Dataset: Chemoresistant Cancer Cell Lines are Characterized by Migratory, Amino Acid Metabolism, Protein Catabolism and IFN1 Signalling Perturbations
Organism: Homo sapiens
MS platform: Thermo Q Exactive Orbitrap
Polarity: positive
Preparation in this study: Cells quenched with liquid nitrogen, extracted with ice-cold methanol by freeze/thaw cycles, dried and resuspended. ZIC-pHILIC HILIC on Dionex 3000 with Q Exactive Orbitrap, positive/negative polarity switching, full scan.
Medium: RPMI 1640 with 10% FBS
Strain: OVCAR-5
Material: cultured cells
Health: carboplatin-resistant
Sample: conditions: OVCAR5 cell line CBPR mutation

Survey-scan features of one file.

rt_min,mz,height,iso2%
30.28,604.199,6.1e5,-
30.29,235.922,1.4e6,-
30.29,256.059,6.3e5,-
30.32,233.924,1.1e6,-
30.32,145.869,1.0e6,-
30.32,144.102,9.8e5,-
30.34,340.281,7.1e5,-
30.34,508.707,5.8e5,-
30.35,144.966,3.2e6,-
30.35,212.106,7.4e5,-
30.35,418.776,5.6e5,-
30.38,146.960,2.3e6,-
30.38,147.004,1.7e6,-
30.38,373.233,6.0e5,-
30.40,145.870,1.0e6,-
30.40,287.815,6.1e5,-
30.43,92.058,5.5e5,-
30.46,233.939,1.1e6,-
30.46,235.938,1.1e6,-
30.47,240.794,9.1e5,-
30.47,272.233,7.8e5,-
30.47,595.639,5.7e5,-
30.49,145.007,1.8e6,-
30.49,498.401,6.8e5,-
30.52,106.957,6.3e5,-
30.53,146.968,1.5e6,-
30.53,356.280,7.4e5,-
30.56,144.956,1.0e6,-
30.62,505.713,7.5e5,-
30.62,324.806,7.4e5,-
30.62,145.010,6.8e5,-
30.62,233.946,5.9e5,-
30.64,145.869,1.0e6,-
30.70,250.051,6.2e5,-
30.73,146.935,8.2e5,-
30.75,144.934,1.9e6,-
30.75,424.742,7.9e5,-
30.76,235.958,5.8e5,-
30.79,595.640,8.7e5,-
30.79,123.055,7.7e5,-
30.81,145.004,3.2e6,-
30.81,144.966,2.8e6,-
30.81,133.960,6.1e5,-
30.82,147.029,9.1e5,-
30.90,212.106,5.9e5,-
30.91,287.815,5.5e5,-
30.93,340.281,6.8e5,-
30.97,276.728,7.8e5,-
31.00,144.961,2.3e6,-
31.00,233.939,1.2e6,-
31.05,106.957,6.8e5,-
31.06,291.095,5.7e5,-
31.10,240.794,7.8e5,-
31.11,331.254,6.9e5,-
31.16,144.967,2.5e6,-
31.16,146.999,1.7e6,-
31.19,212.106,5.8e5,-
31.20,340.281,6.3e5,-
31.25,144.934,1.6e6,-
31.26,227.188,6.2e5,-
31.26,250.118,5.5e5,-
31.28,146.957,1.1e6,-
31.28,100.112,6.1e5,-
31.28,351.752,6.1e5,-
31.28,149.023,6.1e5,-
31.29,144.962,3.0e6,-
31.29,133.960,5.8e5,-
31.37,229.181,7.7e5,-
31.37,418.777,5.7e5,-
31.40,329.845,6.2e5,-
31.43,145.002,3.1e6,-
31.43,235.932,6.6e5,-
31.43,287.815,6.0e5,-
31.43,233.876,5.7e5,-
31.48,233.947,5.7e5,-
31.51,224.128,5.5e5,-
31.54,340.782,6.2e5,-
31.54,589.646,6.1e5,-
31.55,149.023,6.0e5,-
31.57,233.939,9.8e5,-
31.57,226.913,6.1e5,-
31.58,144.939,1.1e6,-
31.58,146.936,5.9e5,-
31.58,682.519,5.9e5,-
31.58,100.112,5.7e5,-
31.60,279.159,7.6e5,-
31.63,250.051,5.5e5,-
31.64,145.008,1.4e6,-
31.66,326.823,6.2e5,-
31.67,272.233,6.6e5,-
31.69,235.873,5.7e5,-
31.73,145.004,2.8e6,-
31.73,147.004,1.2e6,-
31.75,276.728,9.9e5,-
31.78,680.570,5.7e5,-
31.81,144.961,2.8e6,-
31.81,146.959,1.3e6,-
31.81,100.112,5.8e5,-
31.81,235.868,5.7e5,-
31.82,145.000,3.6e6,-
31.92,331.254,7.5e5,-
